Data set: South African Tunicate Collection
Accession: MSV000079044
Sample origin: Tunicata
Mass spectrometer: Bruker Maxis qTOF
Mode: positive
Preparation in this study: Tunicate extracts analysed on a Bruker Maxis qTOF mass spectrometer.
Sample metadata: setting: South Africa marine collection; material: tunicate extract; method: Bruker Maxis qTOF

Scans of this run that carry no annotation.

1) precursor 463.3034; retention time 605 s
237.2223[6]
351.1867[4]
461.2607[5]
461.3658[4]
461.4041[7]
461.4810[6]
463.3033[100]

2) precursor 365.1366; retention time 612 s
96.0887[8]
102.9646[10]
149.0218[13]
157.0972[9]
184.0736[100]
185.0735[12]
243.2006[6]
249.2314[8]
363.2394[7]
363.2847[11]
365.1342[60]

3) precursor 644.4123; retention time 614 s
234.1493[37]
256.1287[19]
274.1430[30]
280.1587[25]
302.1361[33]
320.1519[30]
362.1577[20]
472.2650[30]
474.2782[38]
534.2944[18]
584.3879[38]
586.4056[34]
642.4234[18]
644.4105[100]

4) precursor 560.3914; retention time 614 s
151.0740[19]
179.0692[17]
184.0753[13]
197.0812[23]
255.1178[10]
336.1502[12]
369.2183[10]
414.3007[11]
446.2446[11]
448.2691[21]
451.2275[11]
503.3292[13]
558.3773[34]
560.3892[100]

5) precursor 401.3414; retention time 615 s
105.0680[7]
121.1039[11]
131.0851[7]
134.1075[7]
147.1163[7]
175.1132[11]
176.1155[7]
184.0771[11]
197.1332[9]
213.1627[8]
219.1998[7]
365.3259[7]
399.2438[8]
401.3413[100]

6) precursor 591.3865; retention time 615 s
147.1146[6]
184.0837[10]
216.0595[9]
233.1571[8]
263.1212[8]
333.1656[6]
337.1044[7]
449.4001[42]
450.4010[35]
479.2562[10]
568.3375[8]
588.4159[7]
589.4070[6]
591.3837[100]

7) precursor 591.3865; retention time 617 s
129.0536[5]
208.1137[8]
311.2992[7]
449.4014[46]
450.4004[14]
451.4193[9]
479.2636[20]
574.4750[7]
576.4893[6]
588.4102[7]
588.4710[5]
589.4285[9]
589.4890[8]
591.3857[100]

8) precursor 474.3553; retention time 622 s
107.0509[10]
121.0644[6]
125.0597[38]
135.0449[27]
153.0557[79]
154.0590[11]
171.0653[58]
193.0518[6]
283.1967[10]
305.1763[9]
365.1945[7]
417.2975[13]
472.3359[10]
474.3540[100]

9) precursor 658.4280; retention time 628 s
219.1377[6]
228.1415[8]
246.1510[14]
247.1362[6]
274.1441[13]
292.1538[11]
310.1651[6]
314.1327[5]
426.2635[8]
486.2832[9]
487.2924[7]
546.3032[5]
598.4073[12]
658.4304[100]

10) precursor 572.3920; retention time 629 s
202.1237[9]
203.1282[3]
230.1189[3]
231.1237[3]
248.1282[11]
266.1380[7]
288.1208[5]
348.1397[4]
400.2467[6]
460.2680[8]
461.2655[3]
512.3702[4]
513.3737[4]
572.3917[100]

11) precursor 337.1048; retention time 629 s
150.0894[9]
293.1710[7]
317.2702[6]
321.3162[6]
335.2148[11]
337.1064[100]

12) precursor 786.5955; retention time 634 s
109.0666[7]
146.9778[8]
184.0740[100]
185.0759[17]
186.0746[8]
187.1074[8]
486.3570[9]
752.5690[7]
757.5937[6]
768.5574[9]
782.5713[7]
783.5645[7]
784.5903[15]
786.6015[28]

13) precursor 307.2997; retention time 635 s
109.0995[10]
126.0984[8]
139.0416[7]
153.1266[13]
165.1275[7]
195.1761[6]
212.2439[6]
289.2912[5]
305.1620[14]
305.2461[6]
305.3000[47]
307.2997[100]

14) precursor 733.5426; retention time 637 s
184.0761[50]
253.0731[6]
274.1222[6]
311.2613[6]
325.2744[6]
383.2141[6]
480.3003[8]
550.3616[6]
590.5323[6]
730.5625[6]
730.6086[6]
731.5075[7]
731.5846[6]
733.5442[100]

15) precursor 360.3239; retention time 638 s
178.1243[5]
184.0750[12]
340.3371[3]
341.3052[8]
360.3239[100]

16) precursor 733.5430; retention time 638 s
149.1339[8]
179.0732[8]
184.0727[60]
311.2580[21]
323.9774[8]
495.3303[8]
589.5118[11]
591.5372[9]
702.5380[10]
718.3580[8]
729.5887[11]
731.4817[10]
731.5379[9]
733.5434[100]

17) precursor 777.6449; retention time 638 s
124.9989[7]
150.0707[6]
168.0791[96]
169.0770[8]
184.0734[100]
185.0759[10]
341.2406[5]
592.5443[5]
628.4187[7]
773.5361[5]
774.5385[6]
774.5793[12]
775.5820[11]
777.6419[42]

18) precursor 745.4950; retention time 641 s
168.0763[12]
184.0742[100]
325.2719[12]
379.2228[13]
563.5429[15]
566.4938[9]
573.3383[10]
607.4982[8]
663.4928[8]
685.4739[13]
686.4694[10]
727.0464[8]
743.5709[27]
745.4974[34]

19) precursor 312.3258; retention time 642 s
124.0744[8]
149.0577[6]
153.0583[5]
161.0981[5]
171.1185[7]
209.1184[13]
210.1164[5]
237.1134[23]
238.1132[6]
251.2402[5]
273.2204[8]
293.1808[6]
310.2818[8]
312.3266[100]

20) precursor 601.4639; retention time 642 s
237.2289[7]
273.1908[7]
333.1705[8]
439.3666[6]
441.3019[5]
463.4172[4]
599.3958[7]
601.4652[100]

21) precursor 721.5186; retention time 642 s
125.0044[7]
136.0260[8]
165.0313[7]
184.0751[100]
364.2623[10]
483.2744[7]
577.5381[7]
581.5093[10]
708.5331[8]
717.4586[9]
717.5494[15]
718.5486[11]
719.4703[10]
721.5243[76]

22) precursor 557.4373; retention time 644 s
141.1262[6]
211.1675[7]
270.2845[7]
271.2972[8]
276.1491[7]
283.2628[11]
399.3139[17]
465.8112[7]
554.5405[14]
555.2565[10]
555.3765[9]
555.4644[8]
555.5399[11]
557.4390[100]

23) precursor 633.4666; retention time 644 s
337.1037[6]
409.1720[5]
507.3345[9]
586.9061[9]
631.3947[9]
631.5404[10]
631.7141[8]
633.4690[100]

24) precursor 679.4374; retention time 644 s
177.1674[7]
184.0772[7]
193.0877[8]
217.0821[8]
219.0689[7]
221.0872[10]
239.0928[9]
261.0800[7]
279.0849[7]
297.0892[8]
677.4265[44]
677.4918[100]
677.5861[11]
679.4376[37]

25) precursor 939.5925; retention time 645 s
184.0728[6]
219.1745[3]
220.1726[4]
283.0189[3]
375.2498[3]
415.1738[4]
472.2469[3]
527.2868[3]
628.4094[3]
935.5368[3]
935.6479[8]
936.6487[7]
937.6422[3]
939.5951[100]

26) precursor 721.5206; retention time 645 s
125.0051[5]
184.0732[41]
260.2371[5]
359.2584[13]
546.4880[6]
564.4938[7]
581.5002[5]
685.4388[8]
708.5359[12]
718.4360[5]
718.5497[10]
719.4696[8]
719.5944[6]
721.5204[100]

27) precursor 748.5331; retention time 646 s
163.1159[11]
168.0758[11]
171.0663[8]
184.0737[83]
195.0056[10]
325.2754[18]
471.2429[12]
527.2977[8]
563.5330[9]
709.3812[8]
731.4040[8]
745.5546[9]
746.5163[9]
748.5353[100]

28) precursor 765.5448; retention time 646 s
121.1017[7]
168.0787[22]
184.0750[100]
185.0782[7]
287.1594[8]
500.3887[8]
549.4792[7]
577.5608[13]
582.4818[9]
623.5057[21]
624.5011[7]
761.4895[9]
763.6205[11]
765.5438[75]

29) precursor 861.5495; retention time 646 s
163.1146[21]
415.1756[100]
416.1779[30]
471.2368[69]
472.2404[25]
527.3007[87]
528.3026[28]
581.2343[18]
637.3026[37]
693.3605[50]
694.3676[29]
731.4089[23]
749.4227[64]
750.4302[37]

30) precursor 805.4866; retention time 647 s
159.0869[19]
163.1125[38]
184.0729[100]
185.0744[20]
415.1759[73]
416.1721[16]
471.2360[42]
527.2974[47]
528.3001[18]
581.2377[23]
637.3025[30]
693.3598[34]
694.3625[16]
731.4101[17]

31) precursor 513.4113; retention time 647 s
255.1213[5]
435.2201[5]
511.3861[6]
513.4131[100]

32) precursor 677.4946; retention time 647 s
168.0752[4]
184.0731[5]
215.0959[3]
239.0925[4]
294.1316[5]
335.2239[3]
365.1306[4]
391.2805[4]
421.2641[4]
552.3582[3]
664.4657[3]
674.4627[11]
675.4645[5]
677.4950[100]

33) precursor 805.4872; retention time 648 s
163.1127[28]
184.0744[100]
205.1235[13]
267.1230[15]
415.1752[58]
471.2371[41]
472.2418[17]
527.3021[36]
528.3059[20]
637.3031[19]
675.3506[13]
693.3641[19]
694.3663[11]
750.4343[12]

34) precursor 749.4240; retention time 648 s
168.0783[12]
184.0749[100]
333.1710[12]
393.2983[11]
415.1737[11]
471.2332[14]
527.2919[25]
563.5321[10]
620.3004[12]
637.3030[9]
709.3901[9]
716.5710[9]
745.4968[10]
747.5223[18]

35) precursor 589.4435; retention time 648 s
167.0711[5]
177.0613[6]
195.0684[4]
199.0945[5]
211.0631[4]
213.0756[12]
307.1193[4]
337.1701[3]
399.2818[5]
463.3059[4]
479.2659[7]
535.3346[3]
587.4565[5]
589.4445[100]

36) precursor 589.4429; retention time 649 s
156.0732[4]
184.0783[3]
186.0856[5]
193.0470[3]
211.0603[6]
279.1523[3]
337.1522[3]
399.2780[4]
419.2315[3]
463.3002[4]
479.2660[3]
533.3932[5]
587.4335[4]
589.4449[100]

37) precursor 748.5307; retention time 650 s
168.0812[9]
184.0755[100]
185.0744[7]
307.3060[9]
320.2609[8]
323.2592[8]
333.1699[8]
445.4074[11]
480.2947[7]
515.7541[7]
563.5352[21]
611.5457[11]
709.3879[8]
748.5336[84]

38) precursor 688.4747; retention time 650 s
187.0755[15]
205.0880[39]
223.0990[18]
233.0823[28]
251.0935[92]
269.1023[58]
307.1503[13]
325.1677[22]
459.2740[13]
576.3503[11]
631.4139[29]
685.4330[27]
686.4559[30]
688.4749[100]

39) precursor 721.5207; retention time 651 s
125.0043[6]
129.0772[5]
184.0742[32]
243.2132[7]
260.2381[5]
266.2833[8]
333.1674[7]
495.2671[4]
581.4976[4]
607.3394[5]
685.4300[7]
708.5375[6]
719.4675[21]
721.5205[100]

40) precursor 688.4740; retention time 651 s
187.0766[20]
205.0887[39]
223.0980[19]
233.0824[36]
251.0922[100]
269.1040[45]
325.1638[11]
459.2725[18]
519.2903[17]
631.4173[31]
632.4235[12]
685.4365[16]
686.4560[21]
688.4764[75]

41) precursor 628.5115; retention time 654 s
177.1117[31]
184.0739[30]
260.2385[21]
311.2974[23]
348.1976[24]
360.2120[30]
411.2772[21]
485.3447[60]
486.3512[22]
611.4862[38]
624.6289[21]
626.4054[21]
626.6016[26]
628.5169[100]

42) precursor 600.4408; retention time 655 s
161.0602[32]
179.0730[52]
189.0562[28]
197.0850[24]
207.0650[64]
225.0769[100]
226.0839[23]
281.1392[23]
299.1467[48]
411.2747[58]
433.2551[47]
490.3169[22]
493.2818[33]
545.3807[36]

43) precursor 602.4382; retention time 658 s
133.0656[16]
161.0595[27]
179.0700[30]
189.0553[17]
207.0661[36]
225.0767[100]
378.1884[13]
411.2715[19]
433.2545[45]
434.2566[16]
490.3133[14]
545.3772[36]
600.4220[33]
602.4379[91]

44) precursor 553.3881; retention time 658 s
282.2746[5]
504.8139[3]
515.4117[3]
532.4521[4]
549.2455[5]
550.4944[3]
550.6276[8]
551.3619[11]
551.5130[5]
551.6329[4]
553.3877[100]

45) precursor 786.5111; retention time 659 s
184.0742[33]
272.1635[6]
282.1477[12]
300.1606[13]
318.1714[15]
328.1547[7]
346.1646[26]
347.1676[11]
554.3416[6]
614.3655[10]
674.3866[6]
726.4906[21]
727.4955[12]
786.5120[100]

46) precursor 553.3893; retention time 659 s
210.1265[3]
253.2332[3]
273.1839[4]
300.2862[3]
311.2995[4]
347.2146[3]
349.2297[3]
442.0213[3]
520.3563[3]
550.6313[6]
551.3026[3]
551.3665[6]
551.6334[5]
553.3895[100]

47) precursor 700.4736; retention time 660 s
256.1343[10]
261.1123[11]
274.1458[17]
302.1418[13]
311.2574[13]
320.1503[15]
528.3223[16]
561.5164[11]
563.5034[12]
640.4550[13]
641.4590[11]
696.6069[9]
698.6143[12]
700.4743[100]

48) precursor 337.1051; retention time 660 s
163.1459[4]
167.1046[6]
168.1451[5]
290.2921[7]
293.1798[5]
321.3129[4]
335.1400[7]
335.1726[10]
335.2977[3]
337.1051[100]

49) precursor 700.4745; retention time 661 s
256.1345[13]
274.1430[12]
275.1454[12]
302.1399[8]
317.1711[7]
320.1516[19]
416.2025[8]
528.3301[19]
529.3314[9]
588.3480[10]
640.4560[30]
641.4555[7]
697.6228[7]
700.4770[100]

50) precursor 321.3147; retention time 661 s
95.0913[6]
109.1033[6]
155.1512[8]
205.2034[7]
207.2124[7]
304.3153[7]
319.1380[7]
319.2206[10]
319.2930[14]
321.3145[100]

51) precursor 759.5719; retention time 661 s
125.0069[7]
169.1211[6]
182.1879[6]
184.0731[53]
346.1661[7]
535.3193[6]
581.4575[5]
617.6326[6]
620.8495[7]
647.4440[21]
648.4558[12]
649.4656[5]
756.5953[4]
759.5729[100]

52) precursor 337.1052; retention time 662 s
111.1160[4]
183.1468[5]
256.2574[5]
290.2944[5]
293.1665[7]
303.2986[4]
335.1559[5]
335.1947[3]
335.2959[5]
337.1062[100]

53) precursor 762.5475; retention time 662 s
126.0326[6]
184.0739[35]
202.0418[11]
500.3862[6]
526.1492[6]
535.3204[14]
536.3203[11]
577.5483[8]
647.4545[9]
648.4529[11]
668.1032[5]
759.5721[52]
760.5802[27]
762.5468[100]

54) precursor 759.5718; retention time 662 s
158.0577[8]
168.0781[14]
184.0739[46]
337.1185[11]
349.7615[8]
423.1909[10]
535.3367[13]
582.4825[8]
647.4518[34]
648.4642[13]
700.4829[8]
744.5410[9]
756.4747[9]
759.5717[100]

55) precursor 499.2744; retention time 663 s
109.0641[24]
135.0432[11]
137.0629[7]
153.0538[26]
181.0508[90]
189.1596[7]
198.9608[7]
199.0611[27]
255.1236[31]
423.7212[9]
455.3211[15]
497.2314[7]
497.3676[10]
499.2758[100]

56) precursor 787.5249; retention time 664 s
173.0961[13]
184.0745[59]
300.1606[29]
318.1714[22]
346.1641[37]
519.3761[19]
614.3691[16]
666.4885[12]
675.4103[19]
726.4921[22]
727.4954[22]
728.5649[13]
783.5627[20]
787.5316[100]

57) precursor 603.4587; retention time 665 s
105.0662[9]
128.1010[8]
142.9390[7]
177.0927[14]
207.0632[10]
225.0737[7]
490.3172[10]
519.3722[16]
545.3864[9]
556.7959[8]
600.4191[15]
601.4530[8]
601.5592[10]
603.4597[100]

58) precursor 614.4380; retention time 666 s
284.2690[3]
304.2072[3]
372.1761[3]
390.1908[10]
391.1927[3]
446.2466[5]
487.2087[3]
502.3149[22]
503.3200[11]
605.7056[3]
611.4212[4]
611.4788[3]
612.6202[3]
614.4402[100]

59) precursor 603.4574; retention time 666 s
156.1781[8]
225.0795[6]
365.1402[6]
378.1915[8]
463.3169[8]
490.3201[11]
493.2780[7]
520.3732[7]
561.3675[6]
593.5357[8]
601.3231[8]
601.3888[9]
601.4660[20]
603.4621[100]

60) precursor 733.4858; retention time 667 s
184.0722[18]
261.0776[10]
335.2023[9]
339.2891[9]
449.2228[8]
561.3411[24]
603.4355[8]
621.3633[9]
662.5065[8]
673.4578[9]
674.4767[10]
711.5463[12]
730.5251[12]
733.4838[100]

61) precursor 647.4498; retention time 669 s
136.0978[2]
155.0641[3]
254.2168[2]
311.0731[5]
337.1065[5]
405.1881[4]
423.1972[11]
424.2034[3]
517.3235[4]
535.3251[18]
536.3256[6]
645.4188[3]
645.4910[4]
647.4517[100]

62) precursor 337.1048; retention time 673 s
111.0797[9]
139.1142[6]
153.1245[4]
167.1443[7]
181.1604[7]
182.8964[6]
197.1358[7]
275.2389[5]
318.8801[5]
321.3057[5]
335.1722[4]
335.2239[10]
335.3301[51]
337.1036[100]

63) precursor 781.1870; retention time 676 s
168.0783[21]
184.0743[100]
287.0051[9]
299.0583[10]
337.1071[10]
355.0718[7]
359.0765[8]
371.0987[8]
373.1049[9]
446.1315[7]
469.3266[7]
777.5688[19]
778.6654[11]
781.1855[63]

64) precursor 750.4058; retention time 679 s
184.0747[2]
227.2013[1]
631.4412[1]
653.3229[2]
693.3484[5]
694.3568[2]
695.3494[3]
709.3813[100]
710.3851[53]
711.3805[61]
712.3828[20]
713.3856[4]
750.4088[1]

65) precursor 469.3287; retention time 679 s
79.0854[8]
229.1239[7]
329.1798[5]
355.2284[7]
466.9025[7]
467.5029[7]
469.3302[100]

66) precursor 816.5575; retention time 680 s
184.0753[31]
259.1011[21]
277.1158[27]
305.1055[36]
323.1140[66]
362.1639[21]
379.1766[28]
644.4263[21]
756.5366[38]
759.5037[52]
760.5121[19]
761.5079[20]
813.5618[40]
816.5613[100]

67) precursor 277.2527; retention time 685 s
136.0856[6]
137.0921[10]
210.1202[8]
221.1123[7]
275.2340[21]
277.2523[100]

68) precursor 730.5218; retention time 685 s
184.0733[24]
207.0996[25]
235.0969[46]
249.1018[18]
251.0938[36]
261.0760[23]
279.0872[59]
561.3411[56]
621.3582[29]
622.3702[28]
673.4600[76]
674.4662[25]
728.5101[33]
730.5203[100]

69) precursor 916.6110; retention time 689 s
268.1676[9]
332.1877[10]
333.1849[6]
360.1774[8]
372.1819[6]
418.1801[10]
742.4555[7]
854.5744[8]
855.5961[12]
856.6022[11]
857.5962[7]
858.5952[7]
914.5972[56]
916.6124[100]

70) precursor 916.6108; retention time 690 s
298.1823[7]
314.1712[9]
321.1383[12]
332.1819[7]
342.1761[9]
376.1768[10]
378.1936[7]
385.2022[8]
390.2638[7]
400.1825[7]
554.3829[8]
856.5833[12]
914.5968[45]
916.6137[100]

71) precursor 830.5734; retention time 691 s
184.0772[8]
277.1048[12]
288.1610[8]
295.1172[19]
332.1477[9]
334.1624[12]
374.1572[14]
656.4191[7]
718.4464[9]
768.5349[15]
770.5542[12]
771.5537[12]
828.5595[48]
830.5733[100]

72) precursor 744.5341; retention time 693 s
184.0726[7]
207.1372[6]
208.1366[4]
520.2873[4]
630.3968[5]
631.4160[4]
632.4138[8]
686.4775[4]
693.3533[8]
709.3804[100]
741.9664[4]
742.5246[28]
742.6600[4]
744.5416[28]

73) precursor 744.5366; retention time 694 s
184.0790[4]
205.0873[4]
223.0979[4]
233.0846[6]
234.1476[4]
251.0946[15]
630.4009[6]
632.4144[13]
633.4171[4]
693.3511[7]
709.3823[100]
710.3796[5]
742.5234[22]
744.5383[39]

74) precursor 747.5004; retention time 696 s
205.0872[6]
233.0798[4]
251.0923[22]
252.0946[4]
269.1050[3]
575.3549[5]
687.4880[5]
693.3475[4]
709.3792[100]
710.3827[33]
711.3795[27]
744.5362[5]
745.5452[5]
747.5021[42]

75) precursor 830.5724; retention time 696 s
288.1620[10]
295.1193[11]
306.1688[7]
316.1538[10]
334.1661[16]
352.1737[8]
658.4268[10]
659.4316[7]
768.5359[9]
770.5533[22]
771.5570[13]
772.5637[8]
828.5621[17]
830.5732[100]

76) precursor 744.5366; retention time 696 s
205.0867[21]
233.0816[20]
251.0930[100]
252.0941[13]
269.1037[11]
575.3566[18]
630.4026[19]
631.3983[9]
632.4092[9]
635.3733[17]
687.4788[29]
709.3794[83]
742.5222[37]
744.5351[57]

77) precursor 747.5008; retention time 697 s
205.0879[14]
223.0962[11]
233.0821[12]
251.0930[67]
269.1029[15]
575.3544[13]
635.3765[9]
687.4779[14]
709.3788[95]
710.3829[39]
711.3805[24]
744.5360[12]
745.5388[13]
747.5018[100]

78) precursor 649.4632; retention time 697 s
149.0586[5]
167.0732[4]
195.0648[7]
213.0761[16]
305.1714[4]
365.1959[5]
477.3209[10]
478.3211[4]
535.3215[15]
536.3262[7]
537.3418[9]
589.4421[7]
647.4500[55]
649.4658[100]

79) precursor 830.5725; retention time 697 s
259.0970[6]
260.1596[6]
277.1110[9]
295.1143[13]
316.1480[9]
332.1457[9]
334.1620[15]
337.1339[8]
486.2787[10]
768.5403[6]
770.5584[16]
771.5509[9]
828.5597[15]
830.5693[100]

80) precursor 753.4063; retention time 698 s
234.0947[4]
252.0915[5]
299.0600[4]
415.0397[4]
693.3535[9]
694.3604[7]
695.3475[6]
709.3807[100]
710.3835[70]
711.3815[86]
712.3813[37]
713.3880[6]
749.5157[7]
750.5175[10]

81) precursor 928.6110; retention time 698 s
298.1916[6]
326.1786[14]
344.1837[22]
372.1783[12]
390.1928[29]
391.1883[8]
409.2073[10]
756.4578[8]
868.5818[9]
869.6079[26]
870.6094[11]
917.3202[6]
925.6465[7]
928.6121[100]

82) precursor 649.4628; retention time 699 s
195.0654[12]
213.0755[38]
305.1710[9]
365.1929[8]
423.2008[13]
477.3165[12]
478.3228[9]
535.3226[19]
536.3333[10]
537.3318[24]
589.4422[19]
590.4487[11]
647.4492[79]
649.4620[100]

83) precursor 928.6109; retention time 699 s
298.1797[7]
326.1682[19]
336.1580[8]
344.1856[16]
354.1668[8]
372.1818[9]
390.1950[20]
391.1928[10]
408.1998[7]
808.5699[7]
868.6000[11]
869.6008[15]
926.6467[7]
928.6124[100]

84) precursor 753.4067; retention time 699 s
234.0862[8]
239.0945[7]
251.0891[8]
252.1004[8]
281.0491[12]
693.3511[13]
695.3561[7]
709.3787[100]
710.3815[53]
711.3797[59]
712.3829[43]
713.3778[11]
749.5074[39]
750.5150[21]

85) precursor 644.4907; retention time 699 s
167.0735[25]
207.0616[27]
211.0643[40]
213.0771[45]
391.2795[55]
423.2027[90]
424.2008[35]
461.2511[30]
475.3060[36]
535.3255[100]
536.3284[36]
641.5536[29]
642.4739[20]
642.5816[23]

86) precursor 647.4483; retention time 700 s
193.0481[11]
211.0597[17]
213.0760[17]
337.1040[11]
363.1711[9]
423.1993[11]
475.3056[11]
535.3233[41]
536.3191[17]
587.4261[10]
589.4459[8]
590.4404[8]
645.4893[11]
647.4442[100]

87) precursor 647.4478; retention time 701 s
121.0599[5]
193.0480[4]
211.0597[21]
337.1081[6]
363.1762[11]
423.1983[10]
474.2895[5]
475.3008[31]
535.3268[23]
536.3238[7]
587.4296[13]
589.4383[5]
645.4879[6]
647.4474[100]

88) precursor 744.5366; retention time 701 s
205.0858[8]
233.0818[8]
251.0926[33]
252.0970[7]
269.1035[21]
308.1488[12]
403.2137[7]
572.3910[10]
575.3555[10]
684.5166[13]
687.4735[12]
709.3767[9]
742.5273[17]
744.5363[100]

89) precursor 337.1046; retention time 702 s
165.0565[6]
251.2412[5]
267.1103[5]
335.1960[6]
337.1044[100]

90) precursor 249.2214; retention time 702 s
93.0713[8]
114.1397[9]
136.0909[7]
137.0951[17]
150.1098[9]
164.1186[8]
247.2091[25]
249.2220[100]

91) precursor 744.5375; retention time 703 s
205.0868[11]
233.0822[14]
251.0925[86]
269.1029[11]
308.1475[12]
460.2681[8]
572.3891[13]
575.3562[9]
632.4135[10]
684.5159[23]
687.4775[9]
709.3809[9]
742.5255[11]
744.5388[100]
